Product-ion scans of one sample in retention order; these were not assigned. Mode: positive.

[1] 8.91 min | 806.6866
strong (>30%): 806.6810 575.5017 184.0731
medium (5-30%): 623.4990 577.5194 549.4865 491.4100
weak (<5%): 747.4899 603.5303 574.4885 547.4720 489.3941 313.2726

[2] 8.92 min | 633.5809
strong (>30%): 615.6252 265.2714 264.2684
medium (5-30%): 603.6266 283.2823 282.2802 253.2722 252.2686
weak (<5%): 369.3902 368.3852

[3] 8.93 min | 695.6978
strong (>30%): 660.5995
medium (5-30%): 678.6112 650.6438 632.6330 580.5384 396.3547 395.3515 340.2929 339.2892 264.2687
weak (<5%): 614.6228

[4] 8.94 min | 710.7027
strong (>30%): 710.6996 605.5402
medium (5-30%): 693.5862 651.6450 633.6339 604.5450 579.5138 577.5092 576.5085 446.3754 437.3515 436.3503 428.3618 413.3524 412.3495 411.3380 410.3354 409.3269 408.3204 264.2653 165.0904 59.0643
weak (<5%): 675.6420 634.6524 615.6218 438.3675 407.3178 265.2631

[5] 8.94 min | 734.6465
strong (>30%): 601.5186 437.3618 435.3465
medium (5-30%): 717.6010 629.5504 573.4855 463.3781 407.3155 184.0729
weak (<5%): 699.5909 575.5031 547.4716 545.4552 519.4357 517.4255 491.4082 465.3947 461.3612 439.3780 411.3474 409.3289 265.2496 263.2369

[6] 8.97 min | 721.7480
strong (>30%): 686.6144
medium (5-30%): 721.7437 704.6262 604.5381 424.3854 423.3832 422.3692 339.2914 338.2780 337.2740
weak (<5%): 603.5349 580.5374 422.3366 421.3679 421.3312 340.2915 88.1131

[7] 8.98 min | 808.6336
strong (>30%): 603.5348 577.5180 575.5040 184.0732
medium (5-30%): 773.6642 749.5074 625.5150 549.4856 547.4721 535.4357 521.4573 509.4200 493.4216 491.4089 487.3770 463.3780 339.2898 313.2713 185.0764
weak (<5%): 623.5036 519.4390

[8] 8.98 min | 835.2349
strong (>30%): 835.2368
medium (5-30%): 357.0668 356.0685 355.0714 184.0735
weak (<5%): 817.6838 800.6653 799.6927 603.5347 589.4856 578.5120 577.5135 576.5031 575.5094 563.4712 561.4435 547.4722 535.4270 506.1184 491.0598 431.0855 430.0836 416.0389 358.0688 283.0509 282.0511 281.0504 221.0834

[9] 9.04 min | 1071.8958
strong (>30%): 1071.8993 547.4475 269.2261
medium (5-30%): 279.2289
weak (<5%): 803.6847 199.1484

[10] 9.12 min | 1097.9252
strong (>30%): 1097.9146 573.4623 269.2262
medium (5-30%): 547.4510 305.2461
weak (<5%): 547.5279 546.5237

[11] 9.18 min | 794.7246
strong (>30%): 794.7173 653.5413 102.1280
medium (5-30%): 777.6405 776.7313 577.5095 184.0713
weak (<5%): 777.7224 777.6857 759.6737 735.5595 735.5436 652.5475 651.5251 633.1605 619.5447 611.5502 611.4944 605.5593 549.4751 547.4770 493.3929 255.2187 137.0712 132.1353 101.1103 88.1129 74.0985

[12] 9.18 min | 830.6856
strong (>30%): 599.5024 184.0734
medium (5-30%): 813.6597 812.7090 627.5336 601.5191 577.5226 575.5002 573.4874 571.4736 547.4715 509.4211 313.2735 185.0778
weak (<5%): 795.6417 689.6309 557.4261 88.1141

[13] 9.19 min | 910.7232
strong (>30%): 893.7211 875.7115 601.5167 599.5036
medium (5-30%): 651.5281 639.4982 637.4826 625.5122 623.5085 615.5034 613.4764 611.4620 603.5387 597.4843 595.4645 593.4487 589.4777 577.5204 575.5018 573.4868 565.4838 549.4867 548.4736 547.4745 339.2875 337.2749
weak (<5%): 617.5237 313.2725

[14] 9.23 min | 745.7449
strong (>30%): 745.7407 604.5347 88.1139
weak (<5%): 728.6234 728.5549 727.6072 686.6129 602.5298 601.5137 577.5076 573.4919 197.0815 184.0744 88.0774

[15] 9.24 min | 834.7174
strong (>30%): 834.7101 577.5183 575.4963 574.4899
medium (5-30%): 603.5302 602.5200 573.4889 561.4507 523.4730 517.4232 339.2883 313.2737 184.0733
weak (<5%): 817.6860 799.6835 543.4399 535.4363 519.4392

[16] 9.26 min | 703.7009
strong (>30%): 703.6965
medium (5-30%): 362.2746 184.0742
weak (<5%): 686.6204 686.5958 643.5021 640.6185 361.2758 269.2249 165.0903

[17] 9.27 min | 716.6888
strong (>30%): 716.6907 575.5007
medium (5-30%): 601.5234 59.0637
weak (<5%): 699.5841 698.5908 540.4482 500.4356 500.4210 431.3260 430.3915 429.3708 416.3635 370.3598 269.2329 263.2361 243.2236 166.0939 165.0909

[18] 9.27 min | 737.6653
strong (>30%): 604.5345 576.5043 550.4905 464.3816 463.3773 440.3823 439.3767 438.3657 437.3614
medium (5-30%): 720.6172 702.5698 632.5740 603.5298 578.5197 577.5221 575.5049 549.4875 548.4752 522.4578 521.4581 520.4420 492.4126 491.4099 466.3990 465.3910 436.3509 435.3461 409.3307

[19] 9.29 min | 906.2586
strong (>30%): 906.2568
medium (5-30%): 429.0884 355.0690 341.0168
weak (<5%): 889.6864 889.2371 870.7587 651.1483 649.5146 632.4991 631.4915 606.4839 602.5229 588.5090 578.5193 577.5228 577.1278 503.1037 489.0503 415.0357 400.9860 369.1221 295.1026 281.0511 266.9989 221.0831 207.0337 147.0653

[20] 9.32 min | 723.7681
strong (>30%): 688.6324
medium (5-30%): 723.7639 706.6292 426.4027 425.3994 424.3848 423.3878 340.2913 339.2870 337.2736
weak (<5%): 706.6533 660.6509 338.2752 88.1134

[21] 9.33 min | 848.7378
strong (>30%): 848.7374 761.5827
medium (5-30%): 831.6971 830.7349 760.5878 603.5305 589.5162 577.5197 575.4976 549.4814 520.5081 264.2685 184.0729
weak (<5%): 813.7099 790.6252 551.4993 549.4464 531.4333 502.4954 339.2847 185.0751

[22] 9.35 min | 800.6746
strong (>30%): 800.6735 782.7359
medium (5-30%): 783.6495 599.5007 573.4885 502.5002 500.4797 479.4111 264.2681
weak (<5%): 751.5721 625.5170 601.5183 575.5006 533.4597 529.4263 527.4125 522.5217 520.5092 505.4248 503.4088 501.3949 262.2516 184.0733

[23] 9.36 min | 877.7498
strong (>30%): 604.5074 603.5137 578.5059 577.5055 576.5010
medium (5-30%): 860.7596 860.7297 860.6911 859.7607 790.6229 760.5860 618.5118 606.5158 605.5316 602.5126 592.5009 591.4995 590.5145 580.5014 579.5141 575.5037 564.5072 548.5443 184.0741
weak (<5%): 789.5983 761.5807 589.5208 563.5143

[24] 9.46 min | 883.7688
strong (>30%): 624.5074 88.1140
medium (5-30%): 796.6354 623.5052 601.5189 89.1169
weak (<5%): 866.6932 865.7658 782.5753 652.5379 538.4568 537.4510

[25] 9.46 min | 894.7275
strong (>30%): 894.7228
medium (5-30%): 877.7819 859.7685 605.5419 604.5400 603.5330 577.5132 576.5076
weak (<5%): 807.5643 621.5441 602.5223 601.5212 595.5266 594.5151 593.5074 579.5228 578.5219 575.5031 339.2892 313.2751 184.0729 100.1130

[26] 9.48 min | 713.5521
strong (>30%): 713.5450
medium (5-30%): 580.5374 552.5069 440.3806 439.3761 197.0804
weak (<5%): 696.5638 681.5328 681.5079 631.4681 579.5574 579.5334 551.5021 524.4789 517.4693 509.3563 496.4417 468.4095 467.4016 412.3507 411.3521 313.2795 263.1284 237.1102 189.1604 149.1299 135.1187 123.1178

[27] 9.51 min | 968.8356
strong (>30%): 933.7838 605.5476 603.5285
medium (5-30%): 951.7877 669.5372 651.5311 649.5198 629.5369 628.5325 604.5320 601.5200 577.5142 575.5005 102.1294
weak (<5%): 881.7146 695.5615 677.5513 668.5293 667.5277 653.5352 631.5602 630.5537 627.5311 618.5081 607.5607 602.5182 311.2390 184.0735

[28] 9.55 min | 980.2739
strong (>30%): 980.2750
medium (5-30%): 503.1075 429.0891 355.0700 341.0181 281.0514
weak (<5%): 963.7269 963.2496 415.0372 400.9861 369.1219 326.9665 295.1032 266.9993 221.0843 207.0320 147.0657

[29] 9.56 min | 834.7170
strong (>30%): 834.7154 577.5173 575.5014
medium (5-30%): 817.6890 603.5337 561.4497
weak (<5%): 549.4878

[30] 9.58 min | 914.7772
strong (>30%): 914.7686 575.5025
medium (5-30%): 897.7516 641.5098 617.5090 615.4960 603.5328 601.5172 599.5017 577.5164
weak (<5%): 879.7403 647.4994 643.5280 627.5370 625.5159 623.5045 597.4882 595.4714 593.5118 576.5034 573.4892 569.4548 549.4840 381.2991 339.2896 337.2738 313.2731 311.2572

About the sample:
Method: positive mode
Run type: pooled QC
Dataset: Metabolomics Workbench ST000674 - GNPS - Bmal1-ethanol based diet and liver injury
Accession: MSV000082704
